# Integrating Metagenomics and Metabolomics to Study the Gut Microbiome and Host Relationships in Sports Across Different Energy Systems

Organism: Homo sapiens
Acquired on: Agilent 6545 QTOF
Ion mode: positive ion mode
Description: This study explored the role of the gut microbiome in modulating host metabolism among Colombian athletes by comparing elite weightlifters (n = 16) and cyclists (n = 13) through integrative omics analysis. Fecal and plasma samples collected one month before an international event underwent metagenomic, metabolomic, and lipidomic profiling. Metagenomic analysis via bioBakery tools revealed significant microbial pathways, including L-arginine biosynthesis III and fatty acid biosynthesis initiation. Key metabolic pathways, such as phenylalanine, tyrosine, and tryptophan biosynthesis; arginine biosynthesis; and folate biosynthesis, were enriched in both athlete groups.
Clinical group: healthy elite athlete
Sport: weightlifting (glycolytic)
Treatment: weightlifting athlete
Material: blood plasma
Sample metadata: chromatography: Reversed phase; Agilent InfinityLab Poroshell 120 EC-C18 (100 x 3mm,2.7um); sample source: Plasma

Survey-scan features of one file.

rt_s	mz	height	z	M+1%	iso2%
1073	637.469	7.1e3	2	84	-
1073	98.983	6.2e3	-	-	-
1073	773.625	4.9e3	-	-	-
1073	299.259	3.7e3	-	-	-
1073	653.429	3.5e3	-	-	-
1073	429.089	3.2e3	-	-	-
1073	614.537	2.3e3	-	-	-
1074	702.214	7.4e3	1	69	49
1074	445.120	6.3e3	1	44	-
1074	102.955	4.7e3	-	-	-
1074	86.941	2.6e3	-	-	-
1074	890.522	2.5e3	-	-	-
1074	91.940	2.2e3	-	-	-
1074	846.532	2.1e3	-	-	-
1074	741.548	2.0e3	-	-	-
1074	674.505	2.0e3	-	-	-
1074	844.523	1.9e3	-	-	-
1074	103.954	1.9e3	-	-	-
1074	899.505	1.9e3	-	-	-
1074	986.422	1.7e3	-	-	-
1075	84.946	7.4e3	-	-	-
1075	888.516	4.8e3	-	-	-
1075	812.036	3.8e3	2	141	-
1075	1032.426	3.1e3	1	70	-
1075	706.587	2.7e3	-	-	-
1075	952.481	2.5e3	-	-	-
1075	107.085	2.1e3	-	-	-
1075	850.666	2.0e3	-	-	-
1075	104.954	1.7e3	-	-	-
1076	59.049	4.4e3	-	-	-
1076	799.031	3.3e3	-	-	-
1076	801.041	3.2e3	-	-	-
1076	75.954	3.0e3	-	-	-
1076	90.933	3.0e3	-	-	-
1076	192.858	2.1e3	-	-	-
1076	874.501	2.0e3	-	-	-
1076	772.682	2.0e3	-	-	-
1076	1036.424	2.0e3	-	-	-
1076	1010.423	1.9e3	-	-	-
1076	875.495	1.9e3	-	-	-
